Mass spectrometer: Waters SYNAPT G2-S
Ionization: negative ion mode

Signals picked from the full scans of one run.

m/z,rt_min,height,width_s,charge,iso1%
878.499,11.26,1.9e3,20,-,-
786.505,11.26,1.7e3,17,1,57
769.496,11.26,1.6e3,33,1,70
826.483,11.26,1.4e3,18,1,55
733.498,11.26,1.3e3,21,-,-
845.529,11.26,1.1e3,14,-,-
852.490,11.26,1.1e3,19,1,66
903.541,11.26,1.0e3,11,-,-
840.464,11.26,1.0e3,14,-,-
804.508,11.26,1.0e3,20,-,-
761.531,11.26,1.0e3,20,-,-
673.478,11.26,9.5e2,23,-,-
791.488,11.26,9.3e2,15,-,-
782.497,11.26,9.2e2,9,-,-
817.452,11.26,8.4e2,18,-,-
672.384,11.26,8.4e2,13,-,-
870.491,11.26,8.3e2,18,-,-
816.501,11.26,7.8e2,30,-,-
774.416,11.26,6.5e2,19,-,-
588.466,11.26,6.0e2,18,-,-
818.532,11.26,5.8e2,23,-,-
803.483,11.26,5.5e2,12,-,-
917.547,11.26,5.4e2,6,-,-
868.517,11.28,3.3e3,29,1,69
848.538,11.28,1.5e3,14,1,41
828.496,11.28,1.4e3,31,-,-
875.484,11.28,1.4e3,7,-,-
805.502,11.28,1.1e3,6,-,-
757.500,11.28,9.2e2,14,-,-
800.588,11.28,9.2e2,26,-,-
799.542,11.28,8.8e2,39,-,-
759.507,11.28,8.8e2,13,-,-
816.460,11.28,8.1e2,7,-,-
801.551,11.28,8.0e2,16,-,-
910.449,11.28,6.7e2,11,-,-
664.380,11.28,6.3e2,8,-,-
895.529,11.28,6.0e2,10,-,-
624.201,11.28,5.6e2,5,-,-
890.497,11.28,5.4e2,14,-,-
732.403,11.28,5.0e2,11,-,-
858.472,11.28,4.9e2,22,-,-
823.438,11.30,3.2e3,50,-,-
837.539,11.30,2.1e3,18,-,-
872.450,11.30,1.8e3,26,-,-
852.476,11.30,1.3e3,24,-,-
820.421,11.30,1.3e3,33,1,82
845.480,11.30,1.2e3,17,-,-
888.490,11.30,1.1e3,9,-,-
841.448,11.30,9.7e2,50,-,-
838.431,11.30,8.7e2,27,-,-
784.546,11.30,8.6e2,33,-,-
801.471,11.30,8.0e2,9,-,-
773.584,11.30,7.4e2,29,-,-
906.535,11.30,7.2e2,8,-,-
818.561,11.30,6.9e2,11,-,-
303.199,11.30,6.6e2,27,-,-
834.628,11.30,5.9e2,30,-,-
890.564,11.30,5.5e2,10,-,-
868.473,11.31,2.2e3,35,-,-
692.618,11.31,1.3e3,21,-,-
854.507,11.31,8.1e2,20,-,-
792.490,11.31,6.8e2,26,-,-
695.462,11.31,5.5e2,20,-,-
821.499,11.31,5.2e2,12,-,-
877.488,11.33,1.4e3,25,-,-
806.499,11.33,1.1e3,13,-,-
830.516,11.33,9.5e2,27,-,-
570.509,11.33,8.3e2,11,-,-
694.632,11.33,8.0e2,19,-,-
809.548,11.33,7.9e2,31,-,-
854.485,11.33,5.2e2,9,-,-
894.492,11.33,5.0e2,17,-,-
294.182,11.33,4.9e2,17,-,-
844.473,11.35,2.6e3,27,-,-
832.508,11.35,1.3e3,10,-,-
857.674,11.35,1.2e3,10,-,-
297.243,11.35,1.1e3,5,-,-
789.626,11.35,7.9e2,25,-,-
912.477,11.35,7.5e2,18,-,-
781.582,11.35,7.4e2,6,-,-
845.501,11.35,6.8e2,16,-,-
644.391,11.35,6.4e2,25,-,-
805.519,11.35,5.3e2,8,-,-
734.511,11.35,5.2e2,8,-,-
820.517,11.38,4.1e3,37,-,-
661.437,11.38,3.4e3,44,1,56
267.115,11.38,2.1e3,13,-,-
786.501,11.38,1.9e3,25,-,-
789.502,11.38,1.9e3,5,-,-
824.468,11.38,1.3e3,8,-,-
467.298,11.38,1.2e3,19,-,-
732.488,11.38,9.8e2,27,-,-
479.318,11.38,9.0e2,23,-,-
794.532,11.38,8.9e2,19,-,-
758.498,11.38,8.8e2,31,-,-
702.540,11.38,8.7e2,26,-,-
869.482,11.38,8.6e2,17,-,-
562.350,11.38,8.5e2,8,-,-
872.496,11.38,8.4e2,12,-,-
682.588,11.38,8.4e2,25,-,-
